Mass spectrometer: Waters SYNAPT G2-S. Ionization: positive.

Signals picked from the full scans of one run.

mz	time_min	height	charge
536.612	13.00	5.4e2	-
864.679	13.00	3.9e2	-
840.587	13.00	3.5e2	-
898.767	13.00	3.2e2	-
570.457	13.00	3.0e2	-
707.503	13.00	3.0e2	-
777.547	13.00	2.8e2	-
819.607	13.02	1.7e3	1
908.703	13.02	8.3e2	1
882.688	13.02	6.7e2	1
537.617	13.02	4.5e2	-
883.683	13.02	3.7e2	-
870.653	13.02	3.6e2	-
420.042	13.03	4.5e3	-
340.084	13.03	2.7e3	-
382.995	13.03	2.5e3	-
345.040	13.03	2.4e3	-
440.971	13.03	1.7e3	-
367.022	13.03	1.6e3	-
424.996	13.03	1.5e3	-
462.951	13.03	1.4e3	-
369.027	13.03	1.3e3	-
484.934	13.03	1.2e3	-
361.012	13.03	1.0e3	-
598.629	13.03	8.7e2	1
123.044	13.03	7.8e2	-
240.232	13.03	4.6e2	-
187.144	13.03	4.2e2	-
814.575	13.05	1.2e3	1
150.112	13.05	5.9e2	-
131.064	13.05	5.3e2	-
172.095	13.05	3.6e2	-
255.220	13.07	4.5e3	-
194.118	13.07	1.1e3	1
124.087	13.09	1.4e3	-
230.139	13.09	5.9e2	-
1166.201	13.15	6.1e3	-
1169.576	13.15	5.8e3	-
1097.418	13.15	5.6e3	-
982.487	13.15	4.3e3	-
933.161	13.15	4.2e3	-
1097.476	13.17	5.9e3	-
985.848	13.17	5.3e3	-
982.325	13.17	4.9e3	-
982.174	13.17	3.7e3	-
984.802	13.17	3.3e3	-
1101.187	13.20	3.6e3	-
1166.379	13.22	5.3e3	-
141.959	13.25	5.3e3	-
230.890	13.25	4.2e3	-
114.960	13.25	1.9e3	-
138.959	13.25	1.4e3	-
122.964	13.25	1.2e3	-
244.867	13.25	1.0e3	-
100.957	13.25	9.2e2	-
116.975	13.27	4.7e3	-
160.965	13.27	4.2e3	-
260.889	13.27	3.1e3	-
318.791	13.27	1.7e3	-
139.988	13.27	1.3e3	-
112.980	13.27	1.1e3	-
115.979	13.27	9.4e2	-
290.921	13.27	9.4e2	-
218.868	13.27	7.3e2	-
174.991	13.27	6.4e2	-
125.986	13.29	7.1e2	-
131.986	13.29	6.5e2	-
155.985	13.29	4.6e2	-
202.872	13.29	4.3e2	-
377.818	13.29	3.5e2	-
363.790	13.30	5.6e2	-
263.889	13.30	4.5e2	-
262.890	13.30	4.3e2	-
140.962	13.30	3.5e2	-
137.964	13.32	3.9e2	-
171.149	13.34	3.9e2	-
258.886	13.36	7.3e2	-
112.956	13.36	4.3e2	-
347.817	13.36	4.2e2	-
201.887	13.36	3.8e2	-
103.956	13.36	3.0e2	-
173.984	13.37	4.7e2	-
218.865	13.37	4.2e2	-
277.868	13.37	4.0e2	-
117.935	13.37	3.3e2	-
159.957	13.39	1.3e3	-
137.988	13.39	1.3e3	-
277.891	13.39	7.4e2	-
249.873	13.39	4.3e2	-
217.860	13.39	4.0e2	-
130.978	13.39	4.0e2	-
142.966	13.41	3.5e2	-
234.886	13.42	4.2e2	-
126.972	13.42	4.1e2	-
392.815	13.47	3.7e2	-
130.966	13.49	3.8e2	-
139.989	13.49	3.5e2	-
237.935	13.49	3.3e2	-
209.939	13.50	4.3e2	-
276.885	13.50	4.1e2	-
158.961	13.50	3.3e2	-
116.951	13.52	4.5e2	-
131.962	13.57	2.9e2	-
196.954	13.61	5.2e2	-
195.912	13.74	4.3e2	-
136.922	13.84	3.9e2	-
160.965	13.89	3.8e2	-
145.031	13.93	2.8e2	-
280.098	14.36	2.9e2	-
113.965	14.75	2.8e2	-
